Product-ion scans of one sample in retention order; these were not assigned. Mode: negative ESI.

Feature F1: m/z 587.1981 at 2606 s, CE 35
Mass Intensity
173.1581 1343
413.2479 5571
417.1465 367
431.1802 10000
449.2933 1588
569.2255 320

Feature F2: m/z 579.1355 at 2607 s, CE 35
Mass Intensity
284.1851 1270
285.1028 10000
327.1830 1014
357.1618 307
429.1420 322
447.1243 8628
459.1519 439
561.1268 342

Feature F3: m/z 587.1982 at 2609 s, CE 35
Mass Intensity
173.1399 1298
413.1940 5532
431.2553 10000
449.3010 1914

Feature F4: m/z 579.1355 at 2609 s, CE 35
Mass Intensity
284.9636 10000
327.2156 930
447.1821 8027
459.2076 332

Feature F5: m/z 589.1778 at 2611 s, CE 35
Mass Intensity
173.1398 1263
174.1146 417
413.1406 1997
414.1908 4622
415.2213 1262
431.1659 4197
432.2104 10000
433.2675 2448
449.3583 998
450.1971 1681
451.2961 339
545.3212 322
571.3001 483

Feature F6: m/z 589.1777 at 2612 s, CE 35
Mass Intensity
173.0327 1600
174.0561 848
413.1637 2935
414.1501 5728
415.2205 1588
417.1044 608
431.2430 4880
432.1760 10000
433.2916 3167
449.1817 770
450.2572 2296
451.1971 900
545.2560 732
571.3150 597

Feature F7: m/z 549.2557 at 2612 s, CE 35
Mass Intensity
311.1799 373
503.2463 10000
531.3176 378

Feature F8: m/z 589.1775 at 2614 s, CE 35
Mass Intensity
172.9850 1627
174.0179 773
413.2299 2101
414.1635 5312
415.2424 2461
417.1204 951
431.2054 3452
432.1589 10000
433.1632 3875
449.1317 828
450.2232 1732
451.2954 885
545.3485 770
571.3218 902

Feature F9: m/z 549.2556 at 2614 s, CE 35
Mass Intensity
503.1994 10000
531.3027 405

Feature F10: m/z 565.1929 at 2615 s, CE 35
Mass Intensity
327.2301 5962
328.2454 727
339.1663 10000
340.2025 766
505.2140 387
518.1839 374
518.9302 400
547.2768 873

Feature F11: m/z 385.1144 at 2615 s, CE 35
Mass Intensity
249.0847 898
267.0949 10000

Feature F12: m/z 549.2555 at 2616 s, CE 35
Mass Intensity
311.0163 407
503.2298 10000
507.2744 373
531.4460 577

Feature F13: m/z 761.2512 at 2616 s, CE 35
Mass Intensity
399.2549 3081
417.2726 792
555.3523 1193
581.2723 1181
599.2646 10000
743.2073 707

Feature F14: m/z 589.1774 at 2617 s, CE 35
Mass Intensity
173.1108 2700
414.0747 3196
415.1427 3921
432.3039 4731
433.2968 10000
447.3098 1611
448.0987 1919
542.3023 1694
544.0733 4541
545.2354 2209
546.4015 5049
560.2863 2859
571.1425 5537
572.2139 3281

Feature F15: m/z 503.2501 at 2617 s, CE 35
Mass Intensity
148.9401 1334
179.0746 432
191.0330 637
221.1262 1196
251.2444 395
293.1057 575
311.0551 817
443.2941 314
469.4346 320
476.2058 303
484.4831 7290
485.4029 10000
487.3908 1105
488.2075 537

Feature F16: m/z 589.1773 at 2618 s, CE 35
Mass Intensity
301.1606 4019
417.1169 7100
418.0373 3708
431.5178 3892
433.2350 6743
434.2065 5254
514.3474 2922
529.1974 8809
530.3666 2756
541.9851 2761
545.3183 3862
546.2473 7393
571.3107 10000
572.2879 8613

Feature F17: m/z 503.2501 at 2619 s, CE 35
Mass Intensity
148.9803 1212
191.0344 433
221.0284 447
251.0503 658
293.1953 413
310.9865 970
443.2999 443
457.1897 453
461.4579 354
468.5324 500
469.2944 531
484.2695 7632
485.2484 10000
487.3843 388

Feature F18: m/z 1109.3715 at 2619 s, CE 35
Mass Intensity
519.2259 492
591.5021 2205
639.5543 1166
933.3748 10000
1007.7958 972
1019.4927 587
1065.5730 1281
1091.9817 732

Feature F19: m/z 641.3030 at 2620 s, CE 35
Mass Intensity
447.3740 555
465.3320 10000
579.3546 650
581.3571 632
623.3946 1384

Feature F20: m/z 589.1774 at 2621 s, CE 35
Mass Intensity
301.1662 4211
302.1060 1862
414.6578 1687
417.3064 4580
432.0597 1400
434.0846 1609
447.4106 1997
516.0794 1302
527.1616 1427
546.2095 4507
547.3131 1608
560.6399 2477
571.2430 4858
572.2912 10000

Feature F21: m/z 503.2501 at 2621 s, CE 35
Mass Intensity
148.8841 302
310.9876 353
469.3047 333
483.6747 550
484.2938 4585
485.2613 10000

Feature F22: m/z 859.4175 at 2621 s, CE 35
Mass Intensity
359.4123 537
520.6989 303
521.3902 1823
681.5383 512
682.6242 640
683.3904 3101
799.4752 459
823.4156 470
840.5413 2693
841.4021 10000

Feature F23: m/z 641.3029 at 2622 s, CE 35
Mass Intensity
447.4101 656
465.3313 10000
579.3558 558
581.3395 744
623.3575 1541

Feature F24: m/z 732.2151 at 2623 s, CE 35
Mass Intensity
269.1395 5674
462.2309 2303
545.3140 3296
563.2375 9600
605.1538 10000

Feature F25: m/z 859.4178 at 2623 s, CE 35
Mass Intensity
359.4249 634
521.4427 1552
665.4585 435
679.3179 342
681.4767 503
682.5744 783
683.4332 3408
779.4055 468
797.4161 411
799.4686 373
823.4553 563
840.5307 3164
841.3937 10000

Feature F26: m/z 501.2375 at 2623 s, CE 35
Mass Intensity
467.2747 422
483.2798 10000

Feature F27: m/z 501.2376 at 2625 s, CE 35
Mass Intensity
467.3600 501
483.2359 10000

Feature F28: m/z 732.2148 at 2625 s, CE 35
Mass Intensity
269.1281 6079
462.1653 1914
545.1766 3757
563.2249 9795
569.2462 529
605.2020 10000

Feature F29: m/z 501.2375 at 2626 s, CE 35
Mass Intensity
467.3363 457
483.2823 10000

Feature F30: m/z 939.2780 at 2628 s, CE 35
Mass Intensity
388.8502 2998
449.2134 5913
493.4049 5186
495.1660 5786
557.5032 3921
587.2143 4473
605.2731 3323
733.2216 3921
741.6279 10000
759.1824 5415
763.3209 3770
809.4759 3550
841.3072 3364
921.3173 5171

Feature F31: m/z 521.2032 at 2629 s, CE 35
Mass Intensity
227.1129 3477
329.1808 10000
359.0125 5576
503.3180 468

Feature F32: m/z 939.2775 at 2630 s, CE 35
Mass Intensity
427.2642 1481
447.0494 2568
506.9487 2822
607.1490 1627
611.1179 994
631.3004 988
758.3696 1233
763.5340 1112
819.0320 1478
865.6823 1115
880.1196 2452
891.2688 1942
903.3990 10000
921.4136 6431

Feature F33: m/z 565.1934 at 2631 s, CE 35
Mass Intensity
191.1379 5728
277.1708 7246
327.1403 6924
328.0560 7939
339.2988 3923
340.3758 10000
341.1633 3655
356.9362 4775
359.0926 9712
360.2483 4604
479.1623 3916
520.5377 6787
548.4354 4792
549.3680 5977

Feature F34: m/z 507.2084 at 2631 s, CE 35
Mass Intensity
241.0855 2396
273.2014 449
309.3062 745
325.1891 1838
327.2937 2585
331.1909 450
345.1700 1461
446.3540 1039
447.3715 1682
461.2500 10000
462.9277 912
465.4707 1121
488.3464 2983
489.3383 2839

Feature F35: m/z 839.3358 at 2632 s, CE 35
Mass Intensity
747.3697 2391
779.2736 5596
789.3253 798
807.3337 10000
821.3813 1147

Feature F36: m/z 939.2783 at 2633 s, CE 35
Mass Intensity
522.3002 6177
597.3982 5503
604.2281 2859
679.3332 9038
715.4312 3025
763.4916 3250
777.3804 6250
816.1407 3765
839.3885 7495
852.1944 7427
853.4567 2703
879.4095 3030
895.3610 10000
921.4150 5991

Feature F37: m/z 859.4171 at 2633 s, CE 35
Mass Intensity
503.3660 314
519.4570 376
520.4337 340
521.3948 1730
679.5134 359
681.3932 505
682.5250 1190
683.4488 3052
779.4356 386
799.4156 523
823.5090 359
829.5098 563
840.4084 3254
841.4189 10000

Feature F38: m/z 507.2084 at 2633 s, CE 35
Mass Intensity
240.9816 3108
272.1976 1644
325.1983 2661
327.2267 3662
331.2114 1050
345.2662 3369
416.6950 984
446.3409 3513
447.4277 6357
461.2330 10000
462.7998 1807
465.3610 1830
488.3381 5518
489.3882 8818

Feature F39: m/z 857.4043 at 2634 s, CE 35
Mass Intensity
357.3519 524
501.4592 580
519.3540 2394
592.3317 1011
593.3095 661
610.2734 474
681.4111 4385
682.3126 2036
683.2250 870
700.2925 2742
701.3472 1417
797.2701 465
838.8516 2339
839.5212 10000

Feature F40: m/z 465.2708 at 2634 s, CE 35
Mass Intensity
285.2408 4897
303.2573 10000
327.3504 344
333.2940 395
447.2901 3918

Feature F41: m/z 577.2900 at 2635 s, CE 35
Mass Intensity
163.1156 306
413.2015 2600
431.1630 1104
461.3374 1238
513.2626 10000
530.4330 877
531.2435 5474
533.1566 320
559.3286 1155

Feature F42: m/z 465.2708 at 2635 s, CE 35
Mass Intensity
285.2048 4922
303.2535 10000
327.3434 427
333.2400 449
447.3199 3506

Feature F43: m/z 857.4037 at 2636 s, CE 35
Mass Intensity
357.4211 630
519.3337 1858
551.3410 384
592.3527 1047
677.2791 523
681.3663 4202
682.3842 1411
683.2698 496
700.2778 2262
701.2116 1389
777.4528 473
797.3460 397
838.4764 1006
839.4525 10000

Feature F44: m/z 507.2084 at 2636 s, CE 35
Mass Intensity
199.1613 552
241.0258 1208
272.3099 868
325.0795 1814
327.3627 1526
345.1848 1008
446.4507 939
447.3014 1573
461.3352 10000
462.9673 1289
465.3429 1245
477.2528 403
488.4951 1827
489.3179 3843

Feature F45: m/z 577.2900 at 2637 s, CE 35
Mass Intensity
413.2784 1439
415.1803 353
431.1963 1556
461.2758 1190
513.3553 10000
516.9634 479
530.4308 556
531.0717 5557
531.7497 300
533.2119 567
535.0236 375
559.1400 1033

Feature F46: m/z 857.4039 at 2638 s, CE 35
Mass Intensity
357.3950 674
519.4110 1378
551.3508 659
592.3444 690
610.3353 522
681.3828 3274
682.2026 1120
683.3269 618
700.2994 1985
701.3541 1012
821.5178 542
827.3720 614
838.3461 493
839.4858 10000

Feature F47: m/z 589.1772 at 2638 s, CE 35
Mass Intensity
238.9310 370
301.1030 1382
389.1191 445
417.2378 2394
545.2336 10000
571.2231 1566

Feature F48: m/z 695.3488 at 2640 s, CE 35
Mass Intensity
269.0669 10000
311.1594 497
431.1885 807
443.1448 1092
519.4542 573
545.1389 2722
563.1713 2156
575.2160 394
651.3480 426
677.3350 1085

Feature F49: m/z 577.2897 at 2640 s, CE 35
Mass Intensity
413.2407 625
431.1180 680
461.3026 775
513.3583 10000
517.3256 471
531.0965 5298
533.3643 321
535.2239 386
559.4051 815

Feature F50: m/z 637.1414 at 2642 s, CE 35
Mass Intensity
284.0995 4453
299.1252 10000
337.0948 403
618.3077 525
619.3192 677

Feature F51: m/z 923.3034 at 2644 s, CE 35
Mass Intensity
599.2534 3193
701.1944 845
761.2520 10000

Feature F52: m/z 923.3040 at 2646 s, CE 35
Mass Intensity
599.2316 3169
701.3578 885
743.1967 345
761.2580 10000

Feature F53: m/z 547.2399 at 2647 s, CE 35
Mass Intensity
311.0818 825
503.1448 10000
529.2948 348

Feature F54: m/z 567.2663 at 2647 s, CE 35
Mass Intensity
220.9182 528
359.1457 989
391.3164 303
399.1620 331
405.3458 1582
506.4666 469
507.3282 529
520.5885 1163
521.2872 10000
523.1056 1903
531.3002 762
537.2446 421
548.3458 514
549.3623 2163

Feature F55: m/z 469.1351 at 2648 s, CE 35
Mass Intensity
160.9734 837
325.0598 10000
367.1781 1138

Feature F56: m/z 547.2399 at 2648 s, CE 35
Mass Intensity
310.9149 1571
501.0126 404
503.1740 10000

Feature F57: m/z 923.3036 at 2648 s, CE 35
Mass Intensity
599.2548 3616
701.3259 1097
761.2114 10000

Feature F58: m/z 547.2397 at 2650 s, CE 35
Mass Intensity
220.7890 329
293.0374 497
310.9626 3450
501.0911 357
503.1684 10000

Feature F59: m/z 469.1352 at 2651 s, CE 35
Mass Intensity
160.9677 776
305.0495 427
325.1821 10000
367.1742 1057
425.2317 301

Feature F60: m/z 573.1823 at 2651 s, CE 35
Mass Intensity
191.1064 1318
206.1418 405
221.2396 367
234.9624 1150
247.1266 550
249.9002 407
265.0285 10000
409.2062 533
541.1957 371
554.2443 432
555.3018 342

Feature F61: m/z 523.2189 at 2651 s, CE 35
Mass Intensity
329.2377 397
343.2265 477
347.2850 748
361.2144 10000

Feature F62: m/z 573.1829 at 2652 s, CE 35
Mass Intensity
191.0902 1453
206.0634 399
221.0511 488
234.9712 945
247.1265 449
250.1089 399
265.0931 10000
409.1747 514
541.2727 309
555.2803 430

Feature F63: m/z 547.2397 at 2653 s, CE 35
Mass Intensity
193.0810 3132
209.1230 1990
235.1543 1555
311.1062 6821
337.2347 1688
371.3118 7144
372.2737 1594
487.0694 4812
488.2671 1725
503.2664 7329
504.2245 10000
505.2385 2026
529.2893 9536
530.3248 3350

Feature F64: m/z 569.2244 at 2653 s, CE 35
Mass Intensity
399.1954 6089
417.2181 9731
437.3051 4163
457.2457 2216
465.2457 6782
482.3857 1670
511.1128 1709
521.2853 1915
522.4431 1888
523.2450 2227
524.0186 2057
525.3566 6216
539.0558 2085
551.2756 10000

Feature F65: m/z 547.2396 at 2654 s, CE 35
Mass Intensity
175.0153 1364
193.0613 2766
311.0339 3508
371.1701 5625
372.2188 1654
385.3179 1785
415.2816 2380
485.3357 1478
487.2935 7627
503.2878 4475
504.1796 5054
505.1923 4197
529.3613 10000
530.3807 3008

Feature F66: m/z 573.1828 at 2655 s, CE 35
Mass Intensity
191.0000 1299
206.0601 309
221.0726 423
235.0625 847
247.1459 507
265.0964 10000
409.2443 606

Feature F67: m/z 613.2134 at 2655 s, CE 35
Mass Intensity
373.1011 321
399.2277 3789
417.2337 4277
539.2177 2788
551.2385 577
569.2470 10000
595.2492 1667

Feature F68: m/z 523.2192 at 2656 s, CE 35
Mass Intensity
329.2571 501
343.2981 571
347.3318 786
361.2391 10000

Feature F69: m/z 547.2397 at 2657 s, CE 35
Mass Intensity
175.0951 1200
193.0601 1155
209.1573 2710
311.0876 6191
325.3823 1167
329.1478 1825
371.3148 7842
487.3205 4282
503.1071 5459
504.2170 6475
505.3942 5503
506.2563 1637
529.2536 10000
530.4335 4600

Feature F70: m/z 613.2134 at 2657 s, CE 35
Mass Intensity
399.1147 4397
417.2309 4800
539.2208 3250
551.2437 628
569.3162 10000
595.1672 2021

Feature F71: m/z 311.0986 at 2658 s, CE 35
Mass Intensity
147.0651 2073
268.1191 317
283.1109 10000
293.2689 527
296.2042 586

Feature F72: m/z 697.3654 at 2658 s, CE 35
Mass Intensity
269.0333 1707
270.0928 1317
341.3848 1345
359.4390 1355
503.3763 1980
520.4393 917
521.3898 3757
546.2621 959
564.2372 501
617.3896 540
637.4861 724
661.5245 465
678.4561 3381
679.5092 10000

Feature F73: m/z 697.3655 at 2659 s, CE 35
Mass Intensity
269.0941 1802
270.1484 817
341.3920 839
503.3899 2883
520.5364 889
521.4544 3975
546.2503 900
617.4808 687
636.9566 665
637.5909 1089
653.2401 594
661.2991 569
678.3296 2727
679.4006 10000

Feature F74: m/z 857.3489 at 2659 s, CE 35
Mass Intensity
357.3967 537
501.4712 646
519.4346 2191
551.4067 1251
663.4763 396
679.4914 545
681.2658 2454
682.3845 390
797.3936 644
813.3730 478
821.4814 517
827.2881 441
838.3090 706
839.4855 10000

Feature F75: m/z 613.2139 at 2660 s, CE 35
Mass Intensity
399.2564 3926
417.1988 3716
539.2482 2479
551.3083 554
569.2071 10000
595.2747 1957

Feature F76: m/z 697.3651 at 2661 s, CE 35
Mass Intensity
269.2330 620
341.2239 846
359.3155 1433
503.4376 2335
520.6293 745
521.3804 4216
579.4468 429
617.4022 526
637.1289 776
652.4306 858
653.3219 849
667.4688 430
678.3906 3098
679.3349 10000

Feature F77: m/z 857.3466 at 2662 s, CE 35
Mass Intensity
357.3470 688
519.3279 2249
551.1646 768
579.3180 674
677.4939 584
679.4525 620
681.2328 5103
695.4955 423
777.3907 632
797.4510 571
813.1664 747
827.4058 534
838.3143 1259
839.3887 10000

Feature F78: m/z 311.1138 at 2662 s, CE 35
Mass Intensity
103.0032 318
147.0389 5801
183.1062 414
191.0532 573
193.8237 387
222.9487 552
267.0356 1100
268.1391 1538
275.1871 741
281.2297 520
283.0167 10000
293.1660 1896
296.1676 1559

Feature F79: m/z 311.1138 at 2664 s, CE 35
Mass Intensity
146.9545 2705
161.0756 326
251.1508 627
253.0862 383
267.0312 1366
268.2031 1958
281.0392 603
283.1765 10000
293.1447 1256
295.0521 620
296.2038 1382

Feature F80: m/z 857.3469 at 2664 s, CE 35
Mass Intensity
357.4116 839
501.3452 454
519.4532 2123
523.5256 603
579.2593 965
676.6833 457
677.4227 471
679.4349 533
681.3980 3523
695.3548 627
797.3707 1049
827.1457 576
838.2964 1288
839.5407 10000

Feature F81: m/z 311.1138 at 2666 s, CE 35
Mass Intensity
147.1123 4441
176.8542 750
183.1734 518
237.1209 801
250.1991 1031
265.1843 461
267.0795 3723
268.1302 10000
275.3329 2737
280.8688 568
283.2227 5205
293.1327 2128
295.1870 975
296.2954 2991

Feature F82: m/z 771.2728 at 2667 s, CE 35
Mass Intensity
433.0647 801
501.3188 837
590.7007 643
595.4508 2189
609.2867 888
635.4258 620
647.4180 677
650.2297 886
663.1835 790
727.0727 10000
729.4033 718
735.1402 921
753.3938 1960
755.3279 811

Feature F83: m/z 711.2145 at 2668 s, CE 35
Mass Intensity
507.2988 858
517.3599 3203
534.8736 2998
535.5391 7026
567.3658 1436
649.4246 853
651.2014 627
666.3261 1008
667.4017 4084
675.2753 838
678.2681 1235
681.3021 516
692.2521 1493
693.3465 10000

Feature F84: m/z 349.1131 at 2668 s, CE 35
Mass Intensity
98.9597 650
155.1909 2273
205.1632 1378
223.1279 598
267.1617 10000
268.2161 999
305.2069 1356
307.2754 337
330.3802 346
331.2630 1597

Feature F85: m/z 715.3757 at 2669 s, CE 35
Mass Intensity
315.2758 742
377.2520 2773
477.2996 451
521.2990 762
539.3775 7544
553.3222 408
635.4473 707
653.4302 525
655.4471 477
671.2637 1472
679.5047 338
685.3983 300
696.7311 1382
697.4372 10000

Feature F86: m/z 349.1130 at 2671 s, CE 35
Mass Intensity
155.1273 2285
205.1746 1304
223.1858 530
267.1296 10000
268.1991 786
305.2615 1371
331.2490 1947

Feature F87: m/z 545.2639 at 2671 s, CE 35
Mass Intensity
511.4079 595
527.2834 10000

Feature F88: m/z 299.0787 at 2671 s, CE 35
Mass Intensity
212.1897 349
239.0829 10000
240.1014 1011
255.1329 5474
256.2047 490
257.1571 348
284.1436 463

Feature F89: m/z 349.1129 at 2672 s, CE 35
Mass Intensity
98.9530 712
155.1442 2397
205.1382 1243
223.0830 626
267.1560 10000
268.1803 848
305.1909 1169
331.1353 1699

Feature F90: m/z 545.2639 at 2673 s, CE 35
Mass Intensity
511.3668 477
527.2686 10000
529.3642 303

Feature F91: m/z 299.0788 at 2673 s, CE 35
Mass Intensity
239.0443 10000
240.1239 976
255.1323 5527
256.1944 491
257.1349 439
284.1006 522

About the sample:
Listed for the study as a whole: Petroselinum crispum, blank sample
Mass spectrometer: LTQ-FT (Thermo Fisher Scientific)
Sample: treatment: greenhouse grown, 34S labeled; cultivar: Paramount; tissue: shoot; organism: Petroselinum crispum
Dataset: LC-MS analysis of parsley
